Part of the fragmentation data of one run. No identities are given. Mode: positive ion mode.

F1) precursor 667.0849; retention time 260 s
INTENSE: m/z 622.0271
MODERATE: m/z 663.9035 / 623.0384 / 615.3707 / 428.8096 / 393.9586 / 358.2103 / 266.1627 / 251.0820 / 245.1463 / 228.1200 / 212.1306 / 177.1075 / 173.0798 / 168.1069 / 102.0672 / 89.0634
FAINT: m/z 624.0292

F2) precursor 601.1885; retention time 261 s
INTENSE: m/z 601.1897
MODERATE: m/z 599.4025 / 547.3019 / 416.2233 / 281.1087 / 215.0284 / 199.1261 / 177.1156 / 133.0824
FAINT: m/z 595.3386 / 587.4011 / 580.0273 / 567.2624 / 433.7370 / 408.8255 / 177.0887 / 115.0933 / 89.0601

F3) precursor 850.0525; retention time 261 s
INTENSE: m/z 807.9992
MODERATE: m/z 848.3049 / 665.6693 / 594.7232 / 579.2783 / 572.0275 / 509.2812 / 460.6683 / 449.1361 / 431.9564 / 357.9555 / 353.2250 / 330.0300 / 318.9187 / 309.1855 / 299.9306 / 234.0658 / 177.1151

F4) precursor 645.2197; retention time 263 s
INTENSE: m/z 645.2125
MODERATE: m/z 501.2433 / 399.1703 / 215.0262 / 174.0776 / 80.0527
FAINT: m/z 643.7148 / 609.2698 / 529.1351 / 464.0367 / 436.7677 / 362.9851 / 277.0952 / 273.1439 / 175.0898 / 135.0779 / 133.0863 / 113.0713

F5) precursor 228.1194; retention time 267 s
INTENSE: m/z 228.1228
MODERATE: m/z 215.9678 / 211.1665 / 211.1301 / 175.1458 / 151.1470 / 150.1320 / 146.9665 / 110.0975
FAINT: m/z 188.0688

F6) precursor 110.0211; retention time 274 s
INTENSE: m/z 98.5115
FAINT: m/z 98.5385

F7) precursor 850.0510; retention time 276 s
INTENSE: m/z 807.9996 / 543.9764
MODERATE: m/z 846.3639 / 828.3892 / 768.9254 / 677.9835 / 655.9686 / 583.9753 / 486.8597 / 450.2657 / 442.2249 / 418.0439 / 348.0231 / 326.1278 / 299.0718 / 297.1961 / 256.8780 / 219.1204

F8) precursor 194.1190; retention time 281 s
INTENSE: m/z 194.1182
MODERATE: m/z 121.0993 / 107.0468

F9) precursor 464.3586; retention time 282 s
INTENSE: m/z 464.3595
MODERATE: m/z 447.3116 / 429.1847 / 429.1458 / 423.7666 / 421.1820 / 417.0680 / 401.2484 / 368.8075 / 324.2165 / 270.2484 / 267.1756 / 262.0892 / 250.1668 / 249.1675 / 189.0972 / 147.1012 / 89.0601

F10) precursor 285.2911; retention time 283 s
INTENSE: m/z 240.2333
MODERATE: m/z 241.2332 / 228.1176 / 202.8044 / 199.1579 / 131.0834 / 119.0850 / 115.0498 / 111.0779 / 87.0782

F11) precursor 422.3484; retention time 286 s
INTENSE: m/z 422.3453
MODERATE: m/z 330.2999 / 286.2672
FAINT: m/z 420.3756 / 374.2553 / 334.0064 / 331.2991 / 328.0140 / 309.9716 / 298.2707 / 294.1981 / 270.2372 / 256.8534 / 250.9621 / 228.1184 / 182.0877 / 176.1238 / 132.1030

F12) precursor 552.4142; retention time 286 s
INTENSE: m/z 552.4059
MODERATE: m/z 550.4919 / 543.8700 / 527.6252 / 413.1710 / 365.6595 / 327.2219 / 323.1863 / 317.9147 / 317.2071 / 281.0976 / 268.2187 / 254.2142 / 228.1182 / 193.0795 / 178.1172 / 131.0726 / 99.9828

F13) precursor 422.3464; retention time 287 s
INTENSE: m/z 422.3412
MODERATE: m/z 420.3578 / 412.7587 / 407.1500 / 405.1796 / 392.1845 / 383.1568 / 363.1746 / 352.0100 / 328.8065 / 270.2335 / 269.1830 / 255.2084 / 228.2313 / 187.9811 / 176.1371 / 145.0951 / 86.1037

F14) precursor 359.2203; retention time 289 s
INTENSE: m/z 359.2237
MODERATE: m/z 341.2115 / 304.2480 / 300.2790 / 299.0757 / 297.1460 / 257.1458 / 95.0833
FAINT: m/z 357.2078 / 323.1512 / 319.2304

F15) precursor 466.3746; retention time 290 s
INTENSE: m/z 466.3732
MODERATE: m/z 374.3255
FAINT: m/z 464.3921 / 442.3024 / 422.2534 / 398.2424 / 379.1740 / 329.2112 / 327.1916 / 317.2099 / 298.1901 / 286.2710 / 284.2488 / 226.9069 / 220.1627 / 207.0573 / 179.1438 / 115.0743

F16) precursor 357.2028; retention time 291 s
INTENSE: m/z 357.1981 / 185.0011
MODERATE: m/z 320.2357 / 320.0245 / 315.0735 / 310.1864 / 259.2113 / 240.2269
FAINT: m/z 256.2113 / 111.0880

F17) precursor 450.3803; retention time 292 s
INTENSE: m/z 450.3781
MODERATE: m/z 405.1397 / 300.2882 / 256.2597
FAINT: m/z 448.3065 / 434.3175 / 397.9692 / 389.3447 / 388.3576 / 388.1662 / 349.1703 / 327.1776 / 301.3074 / 299.2762 / 272.1169 / 268.1342 / 216.0096 / 187.1047

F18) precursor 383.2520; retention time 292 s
INTENSE: m/z 337.1328 / 331.2164 / 324.2349 / 323.2365 / 319.1873 / 317.2138 / 295.7021 / 285.1074 / 255.2078 / 244.0605 / 227.2034 / 226.2125 / 221.0924 / 216.1661 / 165.0875 / 158.0396 / 99.9863 / 81.0690

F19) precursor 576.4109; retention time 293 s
INTENSE: m/z 576.4082 / 408.2201
MODERATE: m/z 570.8290 / 539.3070 / 470.3295 / 445.3317 / 409.2234 / 400.3192 / 385.0858 / 326.1373 / 307.2394 / 243.1266 / 206.0543 / 177.1122 / 144.0751 / 133.0825 / 110.0359 / 89.0597

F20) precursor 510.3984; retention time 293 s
INTENSE: m/z 510.3972
MODERATE: m/z 508.4349 / 508.3789 / 308.2011 / 264.9617 / 242.2487 / 145.0556
FAINT: m/z 452.2213 / 405.9444 / 355.1558 / 349.1854 / 302.7487 / 236.1634 / 233.1360 / 193.0388 / 163.0664 / 142.0195 / 133.0859

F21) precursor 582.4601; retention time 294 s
INTENSE: m/z 582.4571
MODERATE: m/z 388.3402 / 256.2575 / 241.1785
FAINT: m/z 580.4654 / 580.4329 / 499.6918 / 462.2719 / 433.3755 / 432.3662 / 386.0945 / 342.1722 / 237.0741 / 228.0747 / 212.2364 / 184.0431 / 155.0983 / 133.0779

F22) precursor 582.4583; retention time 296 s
INTENSE: m/z 582.4565
MODERATE: m/z 432.3694 / 388.3403 / 133.0852
FAINT: m/z 487.1516 / 430.2540 / 409.8894 / 389.3488 / 299.1980 / 269.1067 / 232.0899 / 221.1423 / 219.0620 / 213.2542 / 193.0470 / 177.0479 / 144.0759 / 88.0220

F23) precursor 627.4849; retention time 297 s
INTENSE: m/z 627.4841 / 618.6460 / 265.1668 / 237.0724 / 206.0641 / 133.0863 / 89.0620
MODERATE: m/z 620.8018 / 532.9513 / 476.4165 / 385.0876 / 362.1467 / 341.0558 / 279.1708 / 221.0732 / 178.1196 / 155.0932 / 149.0233

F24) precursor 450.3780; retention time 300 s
INTENSE: m/z 450.3789 / 407.3301 / 219.1713 / 213.1611 / 201.1605 / 175.1495
MODERATE: m/z 435.3220 / 370.8062 / 333.2644 / 247.1680 / 212.2455 / 205.1525 / 191.1422 / 189.1730 / 177.1606 / 177.0892 / 133.0835 / 95.0850

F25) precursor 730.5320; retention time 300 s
INTENSE: m/z 730.5325
MODERATE: m/z 727.4019 / 727.3307 / 685.3779 / 623.2601 / 506.3906 / 462.3728 / 413.1786 / 346.1647 / 239.1192 / 238.1644 / 236.1716 / 228.1120 / 226.2517 / 206.0495 / 195.0567 / 193.0479 / 179.1260

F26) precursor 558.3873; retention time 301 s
INTENSE: m/z 558.3950 / 171.1369
MODERATE: m/z 551.2060 / 541.3519 / 541.3011 / 489.2122 / 397.0215 / 395.9629 / 389.1075 / 303.2379 / 269.8311 / 233.0688 / 203.1335 / 184.0433 / 172.1436 / 162.0355 / 133.0954 / 88.0455

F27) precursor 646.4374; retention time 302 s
INTENSE: m/z 646.4337 / 171.1377
MODERATE: m/z 633.4291 / 629.4121 / 627.0258 / 618.9723 / 606.0371 / 605.0512 / 570.3447 / 553.6748 / 521.2982 / 357.2011 / 206.0562 / 177.1139 / 154.9927 / 145.1058 / 142.9375 / 133.0845

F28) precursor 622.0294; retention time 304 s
INTENSE: m/z 622.0281
FAINT: m/z 475.9907 / 455.9878 / 413.9755 / 393.9648 / 375.2190 / 309.9515 / 291.9459 / 290.9273 / 289.9472 / 287.9476 / 267.9815 / 255.0050 / 237.1750 / 193.0482 / 181.0672 / 164.9240 / 130.9971

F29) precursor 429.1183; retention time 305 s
INTENSE: m/z 429.1194 / 385.0870
MODERATE: m/z 412.0593 / 403.1017 / 393.1196 / 365.1609 / 349.2710 / 347.1365 / 342.0695 / 341.1902 / 341.0566 / 297.0313 / 282.1090 / 254.2497 / 228.1106 / 203.1450 / 194.0488 / 193.0443

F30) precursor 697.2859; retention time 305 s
INTENSE: m/z 451.1010
MODERATE: m/z 695.4584 / 694.4191 / 637.2986 / 492.1270 / 452.0979 / 379.1921 / 350.0481 / 331.1689 / 325.1318 / 313.2002 / 309.1829 / 247.1488 / 219.1787 / 203.1309 / 193.0521 / 177.1240 / 175.0925

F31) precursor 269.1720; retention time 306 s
INTENSE: m/z 269.1716
MODERATE: m/z 253.1871 / 215.1512 / 211.1546 / 141.1359
FAINT: m/z 230.2208 / 223.1988 / 210.1550 / 194.1216 / 181.1575 / 83.0837

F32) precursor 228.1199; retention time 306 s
INTENSE: m/z 228.1192
MODERATE: m/z 127.0779

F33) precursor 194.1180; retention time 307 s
INTENSE: m/z 194.1145
MODERATE: m/z 174.1013 / 135.0374 / 105.0665
FAINT: m/z 167.0779

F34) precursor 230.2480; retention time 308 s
INTENSE: m/z 230.2494 / 230.1173
MODERATE: m/z 229.2607 / 229.1235

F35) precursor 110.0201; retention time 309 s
INTENSE: m/z 99.0121 / 90.0083
MODERATE: m/z 87.0456
FAINT: m/z 89.8966

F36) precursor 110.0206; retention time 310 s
INTENSE: m/z 98.5110
MODERATE: m/z 110.0174 / 90.5056 / 89.5113 / 88.5137
FAINT: m/z 91.6077 / 90.3118 / 90.1963 / 79.0397

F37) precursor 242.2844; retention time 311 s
INTENSE: m/z 242.2824
MODERATE: m/z 189.1674

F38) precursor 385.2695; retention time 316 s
INTENSE: m/z 203.0987 / 185.0900
MODERATE: m/z 383.0993 / 333.1926 / 255.0830 / 220.0191 / 186.0973
FAINT: m/z 245.0764 / 185.1383 / 175.1081 / 155.0845

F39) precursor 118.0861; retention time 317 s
INTENSE: m/z 118.0855
MODERATE: m/z 118.1236 / 117.0645
FAINT: m/z 118.2355

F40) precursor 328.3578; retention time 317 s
INTENSE: m/z 328.3555
MODERATE: m/z 309.2565 / 309.1567 / 308.8683 / 271.2221 / 263.1508 / 251.1725 / 226.2187 / 125.1300
FAINT: m/z 309.9488 / 302.0606 / 301.1328 / 293.7981 / 270.1264 / 205.1017 / 142.9419 / 129.0696

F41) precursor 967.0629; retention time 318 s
INTENSE: m/z 922.0132
MODERATE: m/z 965.3727 / 964.5786 / 923.0161 / 656.8598 / 565.9724 / 565.0223 / 238.9440 / 133.0826
FAINT: m/z 677.9680 / 648.1027 / 603.2977 / 576.9987 / 413.2828 / 387.9467 / 330.9616 / 289.9664 / 229.9275

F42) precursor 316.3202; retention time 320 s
INTENSE: m/z 316.3181
MODERATE: m/z 314.3213 / 299.1910 / 271.2050 / 269.2689 / 253.1936 / 215.1628 / 211.1494 / 199.1496 / 163.1140 / 160.9949 / 159.1226 / 109.1096 / 95.0861
FAINT: m/z 303.1937 / 281.1916 / 254.2014 / 184.1218

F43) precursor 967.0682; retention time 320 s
INTENSE: m/z 922.0113
MODERATE: m/z 965.1269 / 941.1150 / 922.9972 / 922.1458 / 897.5027 / 835.3431 / 789.9893 / 707.4445 / 677.9854 / 595.0219 / 555.2817 / 554.0060 / 462.0681 / 348.1984 / 341.8954 / 296.8581 / 248.1217

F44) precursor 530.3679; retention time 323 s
INTENSE: m/z 530.3641
MODERATE: m/z 325.1417 / 319.2241 / 228.1209 / 197.0799
FAINT: m/z 528.3700 / 513.3297 / 495.2991 / 490.1516 / 479.2655 / 472.3031 / 402.3329 / 359.2027 / 347.2193 / 326.1500 / 319.1237 / 257.9465 / 133.0943

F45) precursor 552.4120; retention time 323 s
INTENSE: m/z 552.4115 / 550.6308 / 402.3249 / 371.2477
MODERATE: m/z 550.2931 / 448.3504 / 378.2207 / 370.2379 / 359.3101 / 358.3513 / 358.2971 / 314.2620 / 270.2436 / 257.1350 / 247.1096 / 245.1397 / 238.0608 / 115.9579

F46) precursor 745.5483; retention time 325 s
INTENSE: m/z 728.5131 / 686.7195 / 640.6000 / 588.3148 / 579.4411 / 491.3611 / 490.3813 / 446.3449 / 237.0752 / 157.0859 / 133.0863
MODERATE: m/z 691.2442 / 664.0453 / 658.8992 / 534.3942 / 385.0846 / 354.2411 / 353.2222

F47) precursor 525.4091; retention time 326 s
INTENSE: m/z 508.3835 / 226.2145
MODERATE: m/z 522.6066 / 509.3719 / 508.3065 / 485.2789 / 431.2544 / 429.1430 / 366.7194 / 327.1981 / 325.1514 / 319.2256 / 301.2120 / 295.1809 / 254.2416 / 237.0718 / 186.1068 / 103.0745

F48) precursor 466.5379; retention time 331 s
INTENSE: m/z 466.5334
MODERATE: m/z 379.1782 / 339.2493 / 236.1733 / 223.1558 / 109.0997 / 107.0877 / 89.0577
FAINT: m/z 444.1852 / 401.2579 / 391.2289 / 345.1263 / 270.2411 / 246.9541 / 239.2298 / 231.1393 / 150.0503 / 95.0493

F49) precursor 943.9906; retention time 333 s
INTENSE: m/z 943.9924 / 482.2437 / 191.1391
MODERATE: m/z 926.6112 / 903.7006 / 852.8918 / 851.3585 / 841.0984 / 823.0745 / 697.7595 / 642.2168 / 498.9470 / 469.0121 / 462.7373 / 456.1581 / 452.9778 / 306.1306 / 155.0924

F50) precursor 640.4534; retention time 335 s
INTENSE: m/z 324.2538
MODERATE: m/z 638.5174 / 622.4458 / 607.0488 / 598.0356 / 534.3818 / 452.9471 / 437.2080 / 403.3179 / 364.1624 / 280.0687 / 260.0789 / 257.1346 / 228.1171 / 226.2088 / 199.1469 / 177.1096 / 113.0663

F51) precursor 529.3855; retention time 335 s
INTENSE: m/z 324.2448
MODERATE: m/z 505.8911 / 251.0887 / 157.1017
FAINT: m/z 527.3597 / 522.8903 / 511.3711 / 489.1531 / 392.1583 / 388.1369 / 385.2377 / 374.1171 / 326.2534 / 326.1869 / 325.2532 / 235.1554 / 134.0863 / 103.0745

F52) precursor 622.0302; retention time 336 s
INTENSE: m/z 622.0273 / 619.4167 / 618.4089
MODERATE: m/z 620.4249
FAINT: m/z 620.4731 / 619.5523 / 540.0083 / 538.2636 / 477.9974 / 415.9763 / 413.9671 / 393.9682 / 291.9365 / 266.9540 / 249.1875 / 241.1881 / 212.9173 / 161.1211

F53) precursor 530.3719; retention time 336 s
INTENSE: m/z 530.3640
MODERATE: m/z 324.2485
FAINT: m/z 528.5479 / 528.4543 / 497.3539 / 491.3032 / 424.0814 / 399.2050 / 366.7516 / 360.8855 / 336.8220 / 325.1808 / 284.1420 / 272.0583 / 233.0750 / 230.1420 / 193.0486 / 177.1085

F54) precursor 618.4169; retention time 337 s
INTENSE: m/z 618.4151
FAINT: m/z 598.4277 / 584.2894 / 578.3339 / 549.2506 / 540.0092 / 481.2727 / 468.7240 / 301.1184 / 291.9405 / 282.0605 / 279.1867 / 269.9398 / 267.9380 / 228.1947 / 193.0459 / 191.1375 / 133.0792

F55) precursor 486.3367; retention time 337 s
INTENSE: m/z 486.3398
MODERATE: m/z 375.1864 / 233.2131 / 207.0568
FAINT: m/z 484.0883 / 467.3531 / 446.2228 / 410.7878 / 404.1780 / 389.3131 / 386.0768 / 381.1745 / 366.2990 / 278.1817 / 267.2254 / 239.1450 / 223.8821 / 212.2110

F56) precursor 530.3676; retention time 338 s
INTENSE: m/z 530.3635
MODERATE: m/z 448.2292 / 392.1573 / 334.1484 / 227.1325 / 101.0623
FAINT: m/z 528.3978 / 471.2961 / 424.3120 / 406.3489 / 377.1970 / 356.1513 / 339.1367 / 331.1563 / 254.2426 / 252.0292 / 241.1997 / 231.2291

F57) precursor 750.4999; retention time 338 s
INTENSE: m/z 750.4990
FAINT: m/z 741.4069 / 729.5126 / 679.4699 / 631.3724 / 618.4267 / 569.2977 / 535.3975 / 519.1421 / 428.2564 / 393.1446 / 341.0685 / 320.2270 / 306.1783 / 302.1910 / 187.1554 / 160.0946 / 133.0824

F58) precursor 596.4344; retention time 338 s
INTENSE: m/z 402.3229
MODERATE: m/z 594.8522 / 553.0580 / 491.3766 / 490.3647 / 441.1800 / 418.3519 / 403.3144 / 397.0807 / 384.2934 / 358.2889 / 321.1811 / 254.2494 / 205.0714 / 191.0221 / 180.1087 / 176.0630 / 89.0597

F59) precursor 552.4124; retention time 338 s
INTENSE: m/z 552.4067 / 550.6292 / 402.3178 / 358.2961
MODERATE: m/z 545.9557 / 537.3383 / 497.3286 / 476.1049 / 463.0261 / 446.3409 / 410.0025 / 348.1127 / 345.1576 / 314.2660 / 312.6673 / 228.1216 / 167.9972 / 115.0765

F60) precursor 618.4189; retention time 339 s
INTENSE: m/z 618.4172
MODERATE: m/z 616.4504 / 615.8799 / 540.0101 / 519.3080 / 496.2847 / 477.9772 / 373.9692 / 373.1982 / 351.9452 / 342.1839 / 331.9465 / 327.1888 / 289.9459 / 257.1375 / 229.9211 / 161.1162 / 85.1069

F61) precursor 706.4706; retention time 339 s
INTENSE: m/z 706.4762
MODERATE: m/z 661.3409 / 623.0946 / 610.3787 / 528.3040 / 442.3074 / 398.1865 / 385.0916 / 372.6976 / 372.1791 / 371.2192 / 371.1895 / 344.1286 / 330.3026 / 269.1743 / 177.1088 / 159.0982 / 147.0458

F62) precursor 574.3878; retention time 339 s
INTENSE: m/z 574.3859 / 261.1216
MODERATE: m/z 572.4120 / 529.2553 / 524.2881 / 519.1827 / 472.3649 / 453.3023 / 411.1061 / 409.2660 / 370.1699 / 369.1680 / 333.2122 / 283.2017 / 283.1346 / 259.1147 / 242.0217 / 89.0583

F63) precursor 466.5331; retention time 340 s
INTENSE: m/z 466.5352
MODERATE: m/z 464.3548 / 433.3237 / 341.2643 / 267.8497 / 231.1557 / 226.2233 / 214.2470 / 169.9316
FAINT: m/z 454.1442 / 446.3484 / 336.1857 / 323.1858 / 321.1846 / 314.2621 / 298.3511 / 242.2793 / 101.0611

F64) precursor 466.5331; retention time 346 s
INTENSE: m/z 466.5331
MODERATE: m/z 386.2975
FAINT: m/z 421.2587 / 385.2882 / 349.1774 / 345.0186 / 341.2737 / 335.2005 / 315.1063 / 313.2065 / 301.2048 / 298.3423 / 265.0914 / 262.9817 / 226.1829 / 214.2383 / 169.1566 / 133.0826

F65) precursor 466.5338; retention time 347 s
INTENSE: m/z 466.5295 / 385.2919
MODERATE: m/z 432.3534 / 386.2921 / 341.2712 / 278.1597 / 214.2520
FAINT: m/z 424.1467 / 420.8147 / 405.2662 / 403.7076 / 371.1632 / 343.2674 / 339.6555 / 279.1383 / 257.1429 / 216.9301 / 201.0351

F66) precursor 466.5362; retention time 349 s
INTENSE: m/z 466.5319
MODERATE: m/z 385.2938
FAINT: m/z 463.5543 / 448.1673 / 441.8529 / 425.1480 / 424.1458 / 386.2914 / 341.2599 / 331.8366 / 292.8741 / 289.0106 / 273.2027 / 266.1205 / 256.3068 / 214.2587 / 191.1281 / 147.1005

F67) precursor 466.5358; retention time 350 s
INTENSE: m/z 466.5364
MODERATE: m/z 386.2892 / 385.2921
FAINT: m/z 447.3336 / 437.8014 / 413.0089 / 389.1228 / 353.9861 / 343.1814 / 338.1780 / 334.8252 / 315.2016 / 298.3492 / 271.3250 / 231.1685 / 190.1639 / 130.0875 / 103.0726

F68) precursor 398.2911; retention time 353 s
INTENSE: m/z 396.2214 / 374.2367 / 364.0847 / 363.1947 / 357.1547 / 341.1964 / 340.3148 / 327.2327 / 319.3117 / 319.2760 / 319.0308 / 297.2932 / 293.0901 / 280.9928 / 271.2278 / 238.1293 / 151.0935 / 108.0415

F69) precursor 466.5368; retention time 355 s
INTENSE: m/z 466.5310
MODERATE: m/z 386.2957 / 385.2917
FAINT: m/z 424.1631 / 371.2284 / 319.7697 / 301.2171 / 298.3420 / 271.2445 / 248.0647 / 247.0804 / 185.1547 / 160.9783 / 135.0994 / 133.0817 / 133.0638 / 115.0751 / 102.0578

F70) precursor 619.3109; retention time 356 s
INTENSE: m/z 619.3093
MODERATE: m/z 499.3588
FAINT: m/z 617.3412 / 506.8436 / 500.3420 / 471.2448 / 459.2783 / 454.2697 / 415.9835 / 413.1933 / 411.3088 / 393.9774 / 319.2222 / 302.2682 / 232.1338 / 231.2083 / 133.0823 / 89.0607

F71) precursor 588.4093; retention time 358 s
INTENSE: m/z 588.4064
FAINT: m/z 586.4286 / 586.3859 / 568.4342 / 567.0361 / 349.2325 / 349.1777 / 319.2213 / 295.0353 / 241.2254 / 240.2308 / 240.2064 / 147.1006 / 101.0594

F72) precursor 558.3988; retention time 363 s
INTENSE: m/z 558.3954
MODERATE: m/z 305.1558
FAINT: m/z 530.3680 / 509.1726 / 460.7608 / 306.1584 / 254.2419 / 97.1075

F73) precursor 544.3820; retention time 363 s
INTENSE: m/z 544.3806 / 228.1216
MODERATE: m/z 542.3624 / 339.2671 / 338.2775 / 337.1808 / 316.1769 / 302.0288 / 297.2313 / 227.2038 / 192.1310 / 133.0866
FAINT: m/z 465.3711 / 353.2569 / 341.1988 / 317.1735 / 217.1170 / 165.0941

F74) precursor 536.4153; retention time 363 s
INTENSE: m/z 254.2456
MODERATE: m/z 536.4125 / 255.2494
FAINT: m/z 534.3588 / 494.3966 / 493.3967 / 493.3255 / 492.3869 / 394.2105 / 371.1062 / 256.2591 / 254.1676 / 249.0420 / 212.2313 / 164.9040 / 133.0919 / 107.0779

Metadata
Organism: Homo sapiens
Instrument: maXis
Preparation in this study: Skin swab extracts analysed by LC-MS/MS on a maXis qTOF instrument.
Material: skin swab extract
Project: skin swabs
Tags: skin swabs, lesions
